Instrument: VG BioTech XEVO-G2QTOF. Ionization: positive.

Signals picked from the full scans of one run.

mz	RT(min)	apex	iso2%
224.165	7.92	6.2e2	-
516.338	7.94	7.2e2	-
433.237	7.94	7.8e2	-
454.266	7.94	7.2e2	-
489.307	7.95	6.3e2	-
454.258	7.95	7.8e2	-
286.190	7.96	5.8e2	-
435.251	7.96	6.3e2	-
123.080	7.96	5.9e2	-
516.333	7.96	1.5e3	-
125.095	7.97	6.6e2	-
296.120	7.97	5.8e2	-
488.301	7.97	1.7e3	-
509.232	7.97	1.5e3	-
979.501	7.97	1.4e3	-
979.518	7.97	6.2e2	-
286.188	7.97	5.9e2	-
296.125	7.98	6.0e2	-
986.590	7.99	6.1e2	-
488.310	8.00	7.4e2	-
267.177	8.04	6.6e2	-
267.180	8.09	6.2e2	-
183.080	8.11	2.0e3	-
267.176	8.11	6.1e2	-
467.244	8.13	1.3e3	-
431.217	8.14	6.7e2	-
467.238	8.14	1.1e3	-
431.224	8.15	7.9e2	-
437.267	8.15	6.5e2	-
453.265	8.17	1.0e3	-
283.169	8.18	5.7e2	-
470.293	8.18	5.7e2	-
449.223	8.19	8.0e2	-
435.253	8.19	6.1e2	-
325.237	8.20	7.3e2	-
224.165	8.20	6.0e2	-
233.191	8.20	5.8e2	-
184.985	8.34	5.9e2	-
405.279	8.34	6.5e2	-
354.277	8.38	6.3e2	-
261.222	8.39	8.0e2	-
497.310	8.39	6.5e2	-
367.151	8.40	1.1e3	-
335.259	8.41	8.9e2	-
224.164	8.46	6.8e2	-
184.986	8.47	7.3e2	-
476.279	8.49	8.9e2	-
476.274	8.49	8.9e2	-
224.162	8.59	7.0e2	-
184.985	8.65	6.4e2	-
224.166	8.68	6.1e2	-
437.269	8.70	9.0e2	-
184.984	8.82	6.9e2	-
451.248	8.86	6.2e2	-
224.164	8.97	7.1e2	-
479.300	9.08	6.7e2	-
224.164	9.10	6.7e2	-
479.299	9.11	6.6e2	-
224.166	9.12	7.6e2	-
224.163	9.14	7.4e2	-
184.986	9.16	7.0e2	-
521.339	9.18	6.8e2	-
497.311	9.18	7.6e2	-
261.221	9.18	1.5e3	-
553.278	9.19	1.2e3	-
335.258	9.19	8.9e2	-
354.272	9.20	1.4e3	-
224.164	9.23	7.5e2	-
224.168	9.24	7.6e2	-
111.521	9.26	5.8e2	-
224.165	9.26	6.7e2	-
90.506	9.30	6.0e2	-
520.344	9.31	7.7e2	-
520.338	9.33	7.5e2	-
224.165	9.41	9.1e2	-
224.164	9.57	7.7e2	-
354.409	9.61	8.5e2	-
139.985	9.74	6.1e2	-
224.167	9.74	6.6e2	-
224.165	9.81	8.6e2	-
496.341	9.84	1.2e3	-
224.160	9.85	6.7e2	-
522.357	9.90	8.0e2	-
522.350	9.91	6.2e2	-
90.505	9.95	6.1e2	-
111.521	9.99	6.1e2	-
675.231	10.01	7.2e2	-
621.276	10.01	8.0e2	-
224.164	10.02	8.8e2	-
139.987	10.02	7.8e2	-
675.221	10.02	1.1e3	-
658.223	10.03	1.5e3	-
673.227	10.03	1.1e3	-
659.233	10.03	1.1e3	19
642.233	10.03	1.8e3	-
674.223	10.03	8.4e2	-
691.225	10.04	8.7e2	42
621.271	10.04	1.9e3	-
675.228	10.04	1.5e3	-
645.241	10.04	9.8e2	-
673.215	10.05	1.3e3	-
642.227	10.05	1.0e3	-
642.250	10.05	7.0e2	-
691.216	10.05	7.4e2	-
674.215	10.05	6.8e2	-
675.247	10.06	5.7e2	-
642.242	10.07	6.7e2	-
673.208	10.08	6.9e2	-
675.231	10.08	6.8e2	-
224.163	10.11	9.1e2	-
149.023	10.12	1.1e3	-
184.985	10.13	9.3e2	-
90.506	10.13	7.1e2	-
224.164	10.15	1.1e3	-
224.168	10.21	8.2e2	-
283.263	10.27	7.6e2	-
142.122	10.34	6.0e2	-
283.263	10.35	7.0e2	-
224.165	10.38	1.1e3	-
623.249	10.38	1.2e3	-
184.986	10.38	8.5e2	-
139.985	10.41	6.0e2	-
139.987	10.45	6.4e2	-
283.263	10.45	6.6e2	-
90.505	10.47	7.0e2	-
283.266	10.47	7.0e2	-
283.262	10.50	7.3e2	-
184.984	10.52	7.3e2	-
184.985	10.56	8.4e2	-
622.239	10.61	6.3e2	-
623.249	10.62	2.0e3	12
622.248	10.63	6.0e2	-
184.981	10.63	5.8e2	-
184.984	10.64	9.4e2	-
111.520	10.64	6.4e2	-
283.262	10.66	7.7e2	-
111.520	10.69	6.5e2	-
90.505	10.70	7.1e2	-
139.987	10.72	7.3e2	-
111.520	10.72	6.6e2	-
609.272	10.72	9.1e2	-
224.164	10.74	1.1e3	-
638.271	10.78	5.8e2	-
224.160	10.79	8.4e2	-
224.168	10.79	8.8e2	-
1215.497	10.80	6.2e2	-
639.417	10.81	5.9e2	-
1214.530	10.81	9.2e2	-
1215.515	10.81	7.7e2	-
623.288	10.81	7.0e2	20
639.439	10.83	9.4e2	-
636.260	10.84	8.1e2	-
639.445	10.85	5.8e2	-
639.259	10.85	5.7e2	-
638.274	10.86	9.4e2	-
280.263	10.86	2.0e3	-
570.596	10.86	7.1e2	-
263.238	10.87	8.6e2	-
637.275	10.87	1.2e3	-
149.932	10.87	6.2e2	-
609.264	10.88	1.4e3	-
621.272	10.88	1.9e3	-
255.233	10.88	6.4e2	-
249.258	10.88	5.7e2	-
284.267	10.88	6.1e2	-
147.934	10.88	8.8e2	-
685.288	10.90	7.8e2	-
101.070	10.90	7.7e2	-
669.284	10.90	5.7e2	-
377.319	10.90	6.6e2	-
624.300	10.90	5.8e2	-
624.277	10.91	6.1e2	-
281.247	10.93	1.2e3	-
620.254	10.93	1.1e3	-
381.244	10.93	7.7e2	-
153.127	10.93	5.8e2	-
181.122	10.93	1.9e3	-
279.235	10.93	1.2e3	-
610.282	10.93	1.1e3	-
279.229	10.93	1.0e3	-
225.164	10.93	7.8e2	-
421.359	10.94	6.4e2	-
616.408	10.94	1.8e3	-
609.275	10.94	1.9e3	-
383.260	10.94	6.7e2	-
503.336	10.94	6.4e2	-
615.407	10.94	1.3e3	-
610.269	10.94	8.0e2	-
435.293	10.94	6.5e2	-
639.289	10.94	1.2e3	-
249.260	10.94	6.7e2	-
633.418	10.94	1.4e3	26
233.154	10.95	6.3e2	-
526.439	10.95	5.7e2	-
600.413	10.95	1.7e3	-
626.673	10.95	1.2e3	-
608.271	10.95	8.7e2	-
633.425	10.95	8.0e2	-
607.276	10.95	7.6e2	-
167.107	10.95	6.0e2	-
653.444	10.95	8.7e2	-
598.632	10.95	7.4e2	-
317.207	10.96	8.1e2	-
381.244	10.96	7.7e2	-
459.308	10.96	6.7e2	-
639.282	10.96	7.7e2	-
547.367	10.96	5.8e2	-
608.261	10.96	9.8e2	-
268.273	10.96	9.4e2	-
421.352	10.97	6.8e2	-
149.023	10.97	9.1e2	-
482.404	10.97	6.4e2	-
377.325	10.97	1.0e3	-
671.275	10.97	1.6e3	-
503.327	10.97	6.0e2	-
503.338	10.98	6.8e2	-
652.256	10.98	5.8e2	-
620.258	10.98	1.3e3	-
671.286	10.98	8.9e2	-
268.269	10.98	8.1e2	-
654.275	10.98	1.1e3	-
607.254	10.99	1.0e3	-
620.266	10.99	1.4e3	-
377.328	11.00	8.3e2	-
268.272	11.00	7.2e2	-
278.213	11.01	6.7e2	-
640.276	11.01	6.5e2	-
710.207	11.01	6.2e2	-
675.223	11.01	2.0e3	-
693.185	11.01	1.1e3	-
240.159	11.01	6.4e2	-
777.259	11.01	1.1e3	-
676.232	11.01	6.5e2	-
1273.548	11.01	6.3e2	-
1273.502	11.02	5.8e2	-
778.254	11.02	6.4e2	-
693.172	11.02	6.3e2	-
676.224	11.02	7.1e2	-
281.248	11.03	1.4e3	-
620.265	11.03	9.7e2	-
605.275	11.03	6.2e2	-
639.278	11.03	1.7e3	-
171.148	11.03	8.0e2	-
639.263	11.04	9.1e2	-
654.300	11.04	1.7e3	-
670.300	11.04	8.3e2	-
226.178	11.05	1.3e3	-
657.258	11.05	9.2e2	-
669.289	11.06	1.8e3	-
339.343	11.06	8.7e2	-
1217.534	11.06	6.5e2	37
647.230	11.06	9.6e2	-
273.132	11.06	9.7e2	-
641.258	11.06	6.3e2	-
200.163	11.07	6.3e2	-
647.237	11.07	6.3e2	-
607.259	11.07	1.3e3	-
171.147	11.07	9.7e2	-
240.159	11.07	9.3e2	-
270.279	11.07	1.9e3	-
624.263	11.07	1.1e3	-
668.273	11.07	7.1e2	-
181.124	11.08	6.0e2	-
667.276	11.09	1.7e3	-
669.268	11.09	1.7e3	-
659.227	11.09	1.5e3	-
1229.507	11.09	8.5e2	-
1280.497	11.09	6.0e2	-
655.273	11.09	6.9e2	-
654.272	11.09	1.4e3	-
622.212	11.09	1.1e3	-
671.282	11.09	6.8e2	-
667.286	11.10	1.0e3	-
1245.567	11.10	6.5e2	-
687.280	11.10	7.2e2	-
607.242	11.10	5.7e2	-
637.265	11.10	1.7e3	-
1280.487	11.10	7.1e2	-
1245.522	11.10	7.8e2	-
654.266	11.10	2.0e3	-
670.260	11.10	1.4e3	-
637.288	11.10	5.7e2	-
655.282	11.10	1.0e3	-
671.272	11.11	9.7e2	-
641.253	11.11	5.9e2	-
1240.525	11.11	1.2e3	-
687.268	11.11	9.0e2	-
1257.520	11.11	5.8e2	-
655.301	11.12	1.2e3	-
642.264	11.12	7.6e2	-
639.262	11.12	7.6e2	-
658.257	11.12	6.6e2	-
655.315	11.12	6.7e2	-
657.265	11.13	1.1e3	-
657.254	11.13	1.7e3	-
654.268	11.13	1.4e3	-
1217.536	11.13	2.0e3	-
659.230	11.14	9.0e2	-
1217.524	11.14	1.7e3	31
240.159	11.14	7.2e2	-
1219.547	11.14	6.0e2	-
283.285	11.14	1.1e3	-
144.982	11.14	1.4e3	-
599.408	11.14	7.9e2	-
641.246	11.14	6.3e2	-
640.298	11.15	8.3e2	-
659.215	11.15	7.2e2	-
647.226	11.15	1.2e3	-
638.262	11.16	9.8e2	-
1215.527	11.16	8.0e2	-
1202.544	11.16	1.6e3	-
640.257	11.17	6.0e2	-
653.283	11.17	7.4e2	-
658.260	11.17	6.6e2	-
659.261	11.17	6.0e2	-
273.130	11.17	1.2e3	-
680.269	11.17	6.7e2	-
597.283	11.17	6.3e2	-
1188.551	11.18	1.6e3	-
632.238	11.18	6.0e2	-
1218.542	11.18	5.9e2	-
1223.500	11.18	5.7e2	-
659.271	11.18	9.4e2	-
1214.559	11.18	1.0e3	-
626.274	11.18	2.0e3	-
631.231	11.18	1.4e3	-
642.248	11.18	8.7e2	-
642.265	11.18	1.4e3	-
593.568	11.18	1.1e3	-
1184.536	11.18	9.4e2	-
658.264	11.18	7.2e2	-
593.559	11.19	1.1e3	-
640.256	11.19	7.9e2	-
1224.497	11.19	6.4e2	-
657.256	11.19	1.8e3	-
1188.536	11.19	1.0e3	-
653.262	11.19	7.7e2	-
643.272	11.19	6.2e2	-
681.254	11.19	6.6e2	-
653.253	11.20	6.2e2	-
659.281	11.20	6.0e2	-
1214.518	11.20	5.9e2	-
656.284	11.21	1.3e3	-
632.242	11.21	6.7e2	-
104.104	11.21	6.4e2	-
607.249	11.21	8.1e2	-
271.275	11.21	1.2e3	-
673.285	11.21	1.5e3	-
656.274	11.21	1.2e3	-
299.199	11.22	1.1e3	-
661.244	11.22	1.4e3	-
600.419	11.22	8.1e2	-
661.230	11.23	8.4e2	-
599.426	11.23	6.7e2	-
662.255	11.23	5.9e2	-
607.261	11.23	7.6e2	-
1186.533	11.23	6.4e2	-
181.122	11.23	1.0e3	-
641.286	11.24	1.7e3	-
596.280	11.24	8.0e2	-
642.274	11.24	6.3e2	-
299.700	11.25	6.2e2	-
171.149	11.25	5.7e2	-
200.164	11.25	8.4e2	-
637.273	11.26	1.1e3	-
226.179	11.27	1.6e3	-
607.253	11.27	6.5e2	-
104.107	11.28	1.1e3	-
609.272	11.28	1.5e3	-
240.163	11.28	8.3e2	-
146.980	11.28	6.8e2	-
158.117	11.29	5.8e2	-
384.347	11.29	1.1e3	-
184.133	11.29	5.8e2	-
200.161	11.30	5.8e2	-
225.167	11.30	1.9e3	-
637.300	11.30	1.3e3	-
153.137	11.30	5.8e2	-
171.147	11.30	6.8e2	-
339.346	11.30	8.7e2	-
130.158	11.31	6.5e2	-
621.270	11.31	2.0e3	-
299.202	11.31	1.0e3	-
600.413	11.31	9.7e2	-
339.343	11.31	6.0e2	-
102.127	11.31	1.4e3	-
599.409	11.32	1.9e3	-
662.256	11.32	1.1e3	-
640.286	11.32	8.8e2	-
245.115	11.32	6.0e2	-
153.137	11.32	6.7e2	-
1283.524	11.32	6.6e2	-
299.198	11.33	8.5e2	-
671.267	11.33	6.1e2	-
663.243	11.33	8.0e2	-
637.273	11.33	5.8e2	-
595.283	11.33	5.9e2	-
626.291	11.34	8.4e2	-
663.237	11.34	7.0e2	-
609.264	11.34	8.9e2	-
